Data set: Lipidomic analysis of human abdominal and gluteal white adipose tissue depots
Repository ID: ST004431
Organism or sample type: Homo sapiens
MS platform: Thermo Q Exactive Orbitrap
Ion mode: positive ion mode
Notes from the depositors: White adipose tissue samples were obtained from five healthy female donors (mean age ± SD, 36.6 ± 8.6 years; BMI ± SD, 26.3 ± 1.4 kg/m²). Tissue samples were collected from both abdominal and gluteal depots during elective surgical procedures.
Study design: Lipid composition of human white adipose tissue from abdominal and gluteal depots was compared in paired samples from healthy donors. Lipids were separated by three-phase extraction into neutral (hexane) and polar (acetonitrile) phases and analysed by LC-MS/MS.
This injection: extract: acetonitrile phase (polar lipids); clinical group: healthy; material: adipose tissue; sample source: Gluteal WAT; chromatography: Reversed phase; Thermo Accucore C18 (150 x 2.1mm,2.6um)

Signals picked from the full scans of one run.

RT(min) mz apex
28.92 288.956 9.7e4
28.97 497.832 8.9e4
28.97 333.335 7.1e4
28.97 276.879 6.6e4
28.97 399.348 4.9e4
29.01 469.394 1.1e5
29.01 684.614 5.8e4
29.01 808.753 5.7e4
29.06 344.299 5.3e4
29.14 404.302 9.5e4
29.14 325.238 6.5e4
29.14 614.574 5.5e4
29.19 711.824 6.1e4
29.23 280.236 5.0e4
29.28 289.274 1.2e5
29.28 475.416 7.8e4
29.28 358.201 7.1e4
29.28 367.247 6.6e4
29.28 481.285 6.1e4
29.28 267.121 5.9e4
29.32 308.280 1.0e5
29.32 335.221 7.4e4
29.32 283.153 5.5e4
29.36 356.289 5.8e4
29.41 488.359 8.6e4
29.41 272.223 4.7e4
29.45 336.239 5.3e4
29.50 552.198 9.5e4
29.54 864.766 2.7e5
29.54 619.353 9.4e4
29.54 439.151 6.8e4
29.54 270.316 6.6e4
29.54 837.738 6.5e4
29.54 363.172 6.4e4
29.54 601.472 6.2e4
29.54 504.321 6.0e4
29.59 342.869 2.4e5
29.59 893.801 1.0e5
29.59 767.785 8.2e4
29.59 546.916 6.7e4
29.59 675.415 6.2e4
29.59 283.153 5.9e4
29.59 627.238 5.7e4
29.59 585.477 5.4e4
29.63 314.147 2.4e5
29.63 429.262 1.6e5
29.63 523.473 5.7e4
29.67 836.735 1.2e5
29.67 319.285 1.2e5
29.67 904.762 5.8e4
29.67 409.373 5.7e4
29.67 356.389 5.6e4
29.67 833.243 5.4e4
29.67 852.731 5.2e4
29.72 283.264 1.9e5
29.72 295.212 7.4e4
29.72 312.253 7.2e4
29.76 432.282 6.7e4
29.76 500.907 5.8e4
29.81 273.185 2.3e5
29.81 261.077 1.7e5
29.81 252.051 1.0e5
29.81 263.082 8.4e4
29.81 383.316 6.6e4
29.81 614.573 6.6e4
29.81 981.776 6.1e4
29.81 559.517 5.9e4
29.85 255.196 6.7e4
29.90 470.334 9.7e4
29.90 699.597 7.2e4
29.90 457.275 6.8e4
29.90 306.243 5.8e4
29.94 439.873 1.2e5
29.94 606.788 1.1e5
29.94 742.763 9.8e4
29.94 592.542 9.5e4
29.94 286.908 6.9e4
29.94 269.137 6.1e4
29.94 296.231 5.8e4
29.98 514.876 6.3e4
29.98 353.901 5.6e4
30.03 353.231 6.8e4
30.03 328.257 5.3e4
30.07 701.256 6.1e4
30.07 908.792 5.4e4
30.12 672.779 1.1e5
30.12 846.486 8.1e4
30.12 325.238 7.5e4
30.16 256.264 1.6e5
30.16 287.222 1.0e5
30.16 299.147 7.8e4
30.16 298.246 6.0e4
30.16 329.160 5.5e4
30.16 325.272 5.1e4
30.21 771.856 7.3e4
30.21 356.289 6.3e4
30.21 391.342 5.9e4
30.21 726.624 5.2e4
30.25 313.366 1.6e5
30.25 604.791 1.2e5
30.25 601.473 5.8e4
30.25 267.232 5.7e4
30.25 659.514 5.2e4
30.29 313.274 4.2e5
30.29 284.962 2.8e5
30.29 284.911 2.0e5
30.29 288.254 9.8e4
30.29 333.301 8.8e4
30.29 311.295 5.7e4
30.29 325.293 5.6e4
30.34 410.857 5.0e5
30.34 475.416 7.4e4
30.34 643.836 7.1e4
30.34 352.247 7.0e4
30.34 614.903 6.8e4
30.38 956.755 6.0e4
30.38 711.824 5.8e4
30.43 409.373 6.5e4
30.43 310.237 6.4e4
30.43 357.204 5.1e4
30.47 269.175 7.4e4
30.47 699.597 5.8e4
30.47 585.478 5.7e4
30.51 674.412 1.6e5
30.56 478.179 9.0e4
30.56 905.761 6.5e4
30.56 504.321 6.3e4
30.60 335.257 8.4e4
30.60 260.949 7.7e4
30.60 833.243 6.9e4
30.60 476.905 5.9e4
30.60 356.389 5.7e4
30.65 336.311 1.2e5
30.65 740.766 8.3e4
30.65 810.752 8.2e4
30.65 601.472 7.3e4
30.65 271.116 6.6e4
30.65 269.137 6.6e4
30.69 453.326 1.9e5
30.69 291.254 1.9e5
30.69 364.343 1.3e5
30.69 261.149 6.3e4
30.69 270.316 5.6e4
30.74 536.804 1.3e5
30.74 252.189 1.3e5
30.74 353.902 6.3e4
30.74 837.737 6.1e4
30.78 548.829 2.6e5
30.78 370.296 7.9e4
30.78 362.226 7.0e4
30.78 711.824 6.8e4
30.78 855.743 6.6e4
30.78 582.864 5.5e4
30.78 341.268 5.4e4
30.82 659.289 1.9e5
30.82 312.327 1.8e5
30.82 658.511 1.6e5
30.82 401.218 1.4e5
30.82 736.864 6.9e4
30.82 803.545 5.4e4
30.82 329.160 5.3e4
30.87 551.504 1.2e5
30.87 265.217 1.2e5
30.87 376.270 1.2e5
30.87 285.299 9.8e4
30.87 305.173 6.6e4
30.87 481.285 6.1e4
30.87 296.231 5.9e4
30.87 414.851 5.4e4
30.87 306.243 5.3e4
30.91 333.335 6.4e4
30.91 367.247 6.1e4
30.91 493.123 5.8e4
30.96 412.854 3.6e5
30.96 442.302 2.1e5
30.96 344.866 1.8e5
31.00 573.851 2.6e5
31.00 455.314 1.6e5
31.00 268.212 1.1e5
31.00 341.233 8.2e4
31.00 568.895 6.0e4
31.00 402.358 5.8e4
31.04 394.302 2.3e5
31.04 876.738 7.9e4
31.04 684.491 5.9e4
31.04 430.266 5.2e4
31.09 437.876 3.3e5
31.09 586.542 2.1e5
31.09 371.102 9.4e4
31.09 276.879 7.1e4
31.09 252.204 5.2e4
31.13 469.330 2.4e5
31.13 275.259 1.7e5
31.13 385.236 1.5e5
31.13 282.280 6.6e4
31.13 668.877 6.0e4
31.18 550.219 9.7e4
31.18 672.527 8.4e4
31.18 585.478 6.2e4
31.18 267.232 4.7e4
31.22 558.511 7.4e4
31.22 493.123 6.7e4
31.27 385.155 2.0e5
31.27 820.780 1.3e5
31.27 377.327 1.0e5
31.27 614.903 6.8e4
31.27 255.196 5.9e4
31.27 358.201 5.6e4
31.31 808.753 7.3e4
31.31 325.237 6.4e4
31.31 504.321 5.9e4
31.31 267.121 5.8e4
31.35 281.174 1.4e5
31.35 450.897 1.1e5
31.35 416.355 9.6e4
31.35 688.522 7.1e4
31.40 279.181 9.6e4
31.40 426.219 8.0e4
31.40 263.165 7.4e4
31.40 336.239 6.2e4
31.44 252.998 1.9e5
31.44 773.276 7.9e4
31.44 684.491 6.3e4
31.44 295.213 6.0e4
31.44 701.795 5.3e4
31.49 553.461 1.7e5
31.49 570.438 9.4e4
31.49 311.127 6.1e4
31.49 315.179 5.3e4
31.53 313.163 6.1e4
31.53 779.812 6.1e4
31.53 537.396 6.1e4
31.53 731.844 5.7e4
31.53 325.293 5.6e4
31.57 616.817 2.3e5
31.57 556.944 1.1e5
31.57 701.256 6.4e4
31.57 537.168 5.6e4
31.62 415.273 3.1e5
31.62 641.839 2.0e5
31.62 255.232 1.5e5
31.62 420.969 1.1e5
31.62 513.420 1.1e5
31.62 507.860 9.4e4
31.62 325.200 7.6e4
31.62 300.218 6.7e4
31.62 544.893 6.4e4
31.62 697.851 5.8e4
31.62 364.931 5.8e4
31.66 267.172 1.6e5
31.66 954.757 1.2e5
31.66 464.912 9.6e4
31.66 767.785 7.7e4
31.66 363.172 6.3e4
31.66 732.875 5.6e4
31.71 490.870 4.2e5
31.71 478.928 8.3e4
31.71 356.389 5.5e4
31.71 281.212 5.3e4
31.75 354.895 3.9e5
31.75 293.174 9.6e4
31.75 615.487 9.4e4
31.75 341.233 6.6e4
31.80 750.795 2.4e5
31.80 628.500 1.2e5
31.80 648.464 9.3e4
31.80 307.190 7.0e4
31.80 1024.741 6.9e4
31.80 905.760 6.4e4
31.80 907.779 6.4e4
31.84 478.845 4.3e5
31.84 614.820 3.5e5
31.84 891.785 9.0e4
31.84 522.386 8.9e4
31.84 692.919 8.5e4
31.84 670.563 7.9e4
31.84 853.731 6.8e4
31.88 298.246 6.2e4
31.93 419.248 2.6e5
31.93 284.994 1.6e5
31.93 314.278 9.9e4
31.93 765.838 5.7e4
31.93 600.890 5.3e4
31.97 546.833 4.0e5
31.97 309.205 2.1e5
31.97 866.781 1.9e5
31.97 571.462 1.1e5
31.97 315.254 1.0e5
31.97 353.902 6.9e4
31.97 310.237 6.5e4
32.02 660.292 7.4e4
32.02 711.824 6.7e4
32.02 794.724 5.9e4
32.06 682.807 2.9e5
32.06 505.864 2.7e5
32.06 350.988 2.1e5
32.06 855.743 6.0e4
32.06 701.794 5.9e4
32.11 659.514 6.7e4
32.15 488.957 1.6e5
32.15 699.798 9.1e4
32.15 1022.745 8.4e4
32.15 643.836 7.5e4
32.15 586.872 7.0e4
32.15 385.179 6.6e4
32.19 684.804 1.9e5
32.19 867.784 1.0e5
32.19 268.199 1.0e5
32.19 257.100 9.9e4
32.19 251.163 9.2e4
32.19 255.196 7.2e4
32.19 657.587 7.1e4
32.24 391.108 2.0e5
32.24 752.792 1.7e5
32.24 439.383 1.5e5
32.24 541.452 8.0e4
32.24 638.310 5.8e4
32.24 559.518 5.7e4
32.28 422.883 5.4e5
32.28 569.435 2.3e5
32.28 309.228 1.8e5
32.28 584.474 1.7e5
32.28 388.343 1.1e5
32.28 862.751 8.8e4
32.28 894.812 7.1e4
32.28 295.212 7.0e4
32.33 480.842 2.7e5
32.33 892.797 1.8e5
32.33 838.750 1.5e5
32.33 527.436 1.4e5
32.33 489.877 9.7e4
32.33 363.311 9.6e4
32.33 956.755 8.5e4
32.33 299.222 7.9e4
32.33 665.462 7.7e4
32.33 908.793 6.8e4
32.33 1090.732 6.7e4
32.33 271.116 6.0e4
32.33 803.545 5.6e4
32.33 357.204 5.6e4
32.37 348.991 2.3e5
32.37 878.745 1.4e5
32.37 888.767 1.3e5
32.37 337.235 1.1e5
32.37 453.399 8.4e4
32.37 283.227 7.5e4
32.37 905.761 7.1e4
32.37 502.411 6.8e4
32.37 383.316 5.9e4
32.37 331.224 5.6e4
32.41 575.848 8.0e4
32.41 427.246 7.5e4
32.41 371.885 6.6e4
32.41 846.486 6.3e4
32.41 675.416 6.1e4
32.46 818.782 1.8e5
32.46 709.826 1.7e5
32.46 532.900 7.5e4
32.46 654.858 6.3e4
32.50 425.216 3.4e5
32.50 311.930 1.7e5
32.50 886.769 1.5e5
32.50 777.814 1.5e5
32.50 845.801 1.3e5
32.50 913.788 9.5e4
32.50 981.776 8.9e4
32.50 352.984 8.0e4
32.50 439.151 7.5e4
32.50 267.121 6.7e4
32.55 312.363 6.5e5
32.55 558.858 3.4e5
32.55 626.846 3.2e5
32.55 349.061 2.6e5
32.55 421.889 1.2e5
32.59 828.811 6.5e5
32.59 259.133 5.9e5
32.59 583.880 5.8e5
32.59 451.231 5.5e5
32.59 896.798 5.1e5
32.59 379.917 5.1e5
32.59 719.855 4.9e5
32.59 964.785 4.8e5
32.59 299.111 4.7e5
32.59 651.868 4.6e5
32.59 365.106 4.4e5
32.59 787.842 3.9e5
32.59 365.278 3.7e5
32.59 833.825 3.6e5
32.59 799.832 3.5e5
32.59 1032.773 3.5e5
32.59 731.844 3.2e5
32.59 855.830 3.1e5
32.59 697.850 2.6e5
32.59 923.816 2.3e5
32.59 340.358 2.3e5
32.59 1100.760 2.2e5
32.59 417.346 2.2e5
32.59 991.804 2.1e5
32.59 898.796 2.0e5
32.59 479.263 2.0e5
